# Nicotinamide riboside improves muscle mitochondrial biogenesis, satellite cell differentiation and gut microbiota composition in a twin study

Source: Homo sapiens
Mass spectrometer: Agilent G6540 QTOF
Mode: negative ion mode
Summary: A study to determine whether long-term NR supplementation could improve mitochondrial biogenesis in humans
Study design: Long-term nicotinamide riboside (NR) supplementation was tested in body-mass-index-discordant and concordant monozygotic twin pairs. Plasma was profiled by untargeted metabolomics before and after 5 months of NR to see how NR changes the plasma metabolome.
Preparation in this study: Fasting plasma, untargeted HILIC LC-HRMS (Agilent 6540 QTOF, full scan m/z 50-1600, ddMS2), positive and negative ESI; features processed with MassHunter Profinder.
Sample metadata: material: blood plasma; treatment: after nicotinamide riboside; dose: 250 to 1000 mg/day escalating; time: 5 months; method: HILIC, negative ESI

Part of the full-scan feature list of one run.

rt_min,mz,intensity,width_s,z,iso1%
11.91,394.986,1.2e3,12,-,-
11.91,316.989,1.1e3,2,-,-
11.91,302.990,1.1e3,21,-,-
11.91,740.996,1.0e3,5,-,-
11.91,698.993,8.9e2,5,-,-
11.91,778.996,8.5e2,4,-,-
11.91,610.995,8.4e2,5,-,-
11.92,647.001,1.1e3,41,-,-
11.92,530.995,1.0e3,7,-,-
11.92,757.004,1.0e3,40,-,-
11.92,496.993,9.4e2,6,-,-
11.92,722.993,8.6e2,6,-,-
11.93,338.996,1.2e3,10,-,-
11.93,705.002,1.2e3,18,-,-
11.93,414.995,1.0e3,20,-,-
11.93,679.003,1.0e3,27,-,-
11.93,366.992,9.3e2,8,-,-
11.93,257.001,9.0e2,6,-,-
11.94,250.994,1.1e3,3,-,-
11.94,236.979,1.0e3,6,-,-
11.94,815.005,9.5e2,61,-,-
11.94,364.999,9.2e2,5,-,-
11.94,885.001,7.9e2,18,-,-
11.94,925.008,7.9e2,20,-,-
11.94,822.999,7.7e2,5,-,-
11.95,236.983,9.7e2,9,-,-
11.95,280.987,9.2e2,7,-,-
11.96,552.999,1.2e3,4,-,-
11.96,460.994,1.1e3,18,-,-
11.96,558.998,1.1e3,18,-,-
11.96,378.998,1.1e3,6,-,-
11.96,749.002,1.1e3,54,-,-
11.96,334.992,1.0e3,27,-,-
11.96,582.993,1.0e3,18,-,-
11.96,868.992,8.6e2,4,-,-
11.96,901.004,8.4e2,38,-,-
11.97,636.997,1.1e3,7,-,-
11.97,651.004,1.0e3,6,-,-
11.97,881.006,9.3e2,22,-,-
11.97,742.996,8.2e2,6,-,-
11.97,893.005,8.1e2,26,-,-
11.98,274.993,1.2e3,11,-,-
11.98,342.992,1.2e3,10,-,-
11.98,807.006,1.1e3,24,-,-
11.98,316.992,9.8e2,9,-,-
11.98,839.000,8.4e2,7,-,-
11.98,933.005,8.1e2,37,-,-
11.99,595.000,1.2e3,30,-,-
11.99,745.001,1.0e3,41,-,-
11.99,819.002,8.3e2,61,-,-
11.99,927.009,8.3e2,22,-,-
11.99,1007.005,7.9e2,5,-,-
11.99,935.011,7.7e2,28,-,-
12.00,404.997,1.2e3,9,-,-
12.00,418.989,1.1e3,10,-,-
12.00,737.002,1.1e3,64,-,-
12.00,803.000,8.3e2,15,-,-
12.00,242.990,8.2e2,10,-,-
12.00,785.011,8.0e2,4,-,-
12.01,671.002,1.0e3,35,-,-
12.01,714.996,1.0e3,11,-,-
12.01,959.007,9.1e2,35,-,-
12.01,278.990,8.2e2,13,-,-
12.01,817.004,7.8e2,6,-,-
12.01,266.993,7.7e2,5,-,-
12.02,779.005,1.0e3,18,-,-
12.02,637.001,1.0e3,24,-,-
12.02,661.000,1.0e3,9,-,-
12.02,404.992,9.4e2,4,-,-
12.02,741.005,8.8e2,8,-,-
12.02,230.989,8.6e2,7,-,-
12.03,629.000,1.2e3,19,-,-
12.03,604.998,1.1e3,20,-,-
12.03,677.002,1.1e3,48,-,-
12.03,286.987,1.1e3,16,-,-
12.03,697.001,1.0e3,60,-,-
12.03,706.994,7.8e2,5,-,-
12.04,480.993,1.1e3,6,-,-
12.04,526.995,1.1e3,21,-,-
12.04,828.994,9.6e2,6,-,-
12.04,312.991,9.6e2,6,-,-
12.04,771.005,8.6e2,26,-,-
12.04,833.006,8.5e2,21,-,-
12.05,588.992,1.1e3,9,-,-
12.05,722.996,1.1e3,10,-,-
12.05,873.007,8.4e2,33,-,-
12.05,969.004,8.0e2,21,-,-
12.05,1127.011,7.8e2,9,-,-
12.06,516.994,1.1e3,3,-,-
12.06,829.004,1.0e3,50,-,-
12.06,869.000,8.6e2,7,-,-
12.06,841.009,8.6e2,8,-,-
12.06,863.009,8.5e2,24,-,-
12.07,338.996,1.2e3,6,-,-
12.07,405.001,1.2e3,4,-,-
12.07,735.002,9.3e2,11,-,-
12.07,731.005,9.2e2,9,-,-
12.07,292.986,8.8e2,7,-,-
12.08,322.996,1.1e3,22,-,-
12.08,774.999,1.1e3,18,-,-
12.08,760.996,9.9e2,6,-,-
12.09,446.996,1.1e3,28,-,-
12.09,334.986,1.0e3,6,-,-
12.09,799.005,9.8e2,53,-,-
12.09,320.997,8.9e2,7,-,-
12.09,769.011,8.1e2,4,-,-
12.09,833.001,8.0e2,6,-,-
12.09,895.003,7.8e2,17,-,-
12.10,318.991,1.2e3,6,-,-
12.10,230.987,9.9e2,21,-,-
12.10,119.036,8.9e2,26,-,-
12.10,291.000,8.7e2,5,-,-
12.11,348.993,9.2e2,17,-,-
12.12,525.000,1.1e3,5,-,-
12.12,740.997,8.6e2,10,-,-
12.12,246.999,8.5e2,13,-,-
12.12,651.002,8.4e2,9,-,-
12.12,1015.006,8.0e2,12,-,-
12.13,481.000,1.2e3,6,-,-
12.13,486.996,1.2e3,19,-,-
12.13,461.002,1.2e3,7,-,-
12.13,666.999,1.1e3,31,-,-
12.13,585.000,1.1e3,13,-,-
12.13,751.005,1.0e3,28,-,-
12.13,209.003,9.8e2,6,-,-
12.13,449.000,9.7e2,6,-,-
12.13,871.012,9.4e2,10,-,-
12.13,890.996,8.7e2,8,-,-
12.13,817.005,8.1e2,15,-,-
12.14,512.997,1.2e3,35,-,-
12.14,693.004,1.1e3,52,-,-
12.14,527.001,1.1e3,12,-,-
12.14,404.997,1.1e3,11,-,-
12.14,436.989,1.1e3,4,-,-
12.14,236.980,9.6e2,8,-,-
12.14,283.000,9.3e2,20,-,-
12.14,310.996,9.2e2,20,-,-
12.14,730.996,7.9e2,8,-,-
12.14,898.998,7.7e2,10,-,-
12.15,256.986,1.1e3,22,-,-
12.15,727.008,1.1e3,9,-,-
12.15,784.999,9.4e2,11,-,-
12.15,733.005,9.2e2,10,-,-
12.15,281.002,9.0e2,7,-,-
12.16,520.997,1.2e3,20,-,-
12.16,463.000,1.2e3,7,-,-
12.16,505.004,1.1e3,7,-,-
12.16,530.997,1.1e3,21,-,-
12.16,694.999,1.1e3,23,-,-
12.16,589.003,1.1e3,11,-,-
12.16,334.994,1.0e3,7,-,-
12.16,704.996,9.9e2,8,-,-
12.16,847.007,9.5e2,34,-,-
12.16,250.993,9.4e2,4,-,-
12.16,919.007,8.5e2,51,-,-
12.17,550.996,1.2e3,20,-,-
12.17,721.008,1.1e3,4,-,-
12.17,352.994,1.0e3,6,-,-
12.17,728.996,9.8e2,7,-,-
12.17,767.008,8.5e2,6,-,-
12.18,454.996,1.2e3,10,-,-
12.18,338.996,1.1e3,14,-,-
12.18,412.994,9.7e2,15,-,-
12.18,533.002,9.2e2,4,-,-
12.18,274.990,8.8e2,13,-,-
12.19,582.999,1.1e3,19,-,-
12.19,689.005,1.1e3,19,-,-
12.19,540.999,1.0e3,6,-,-
12.19,823.009,9.9e2,13,-,-
12.19,645.000,9.3e2,17,-,-
12.19,841.004,8.7e2,9,-,-
12.19,1021.010,8.1e2,24,-,-
12.20,316.992,1.1e3,10,-,-
12.20,362.994,1.0e3,21,-,-
12.20,759.020,8.4e2,5,-,-
12.21,256.986,1.2e3,7,-,-
12.21,242.989,1.1e3,14,-,-
12.22,426.994,1.1e3,10,-,-
12.22,766.997,9.3e2,31,-,-
12.22,524.992,8.9e2,4,-,-
12.22,676.994,8.9e2,6,-,-
12.22,921.007,8.5e2,32,-,-
12.22,889.008,8.1e2,42,-,-
12.23,334.988,1.1e3,6,-,-
12.23,722.998,1.1e3,13,-,-
12.23,743.004,9.7e2,15,-,-
12.23,853.003,8.8e2,44,-,-
12.23,977.010,8.7e2,35,-,-
12.24,424.990,1.2e3,13,-,-
12.24,396.989,1.2e3,4,-,-
12.24,400.992,1.2e3,20,-,-
12.24,428.990,1.0e3,7,-,-
12.24,278.992,1.0e3,3,-,-
12.24,683.005,9.7e2,16,-,-
12.24,532.992,9.5e2,4,-,-
12.24,778.996,9.4e2,6,-,-
12.24,306.993,8.8e2,7,-,-
12.24,912.998,8.5e2,5,-,-
12.24,923.007,8.1e2,15,-,-
12.25,608.999,1.2e3,19,-,-
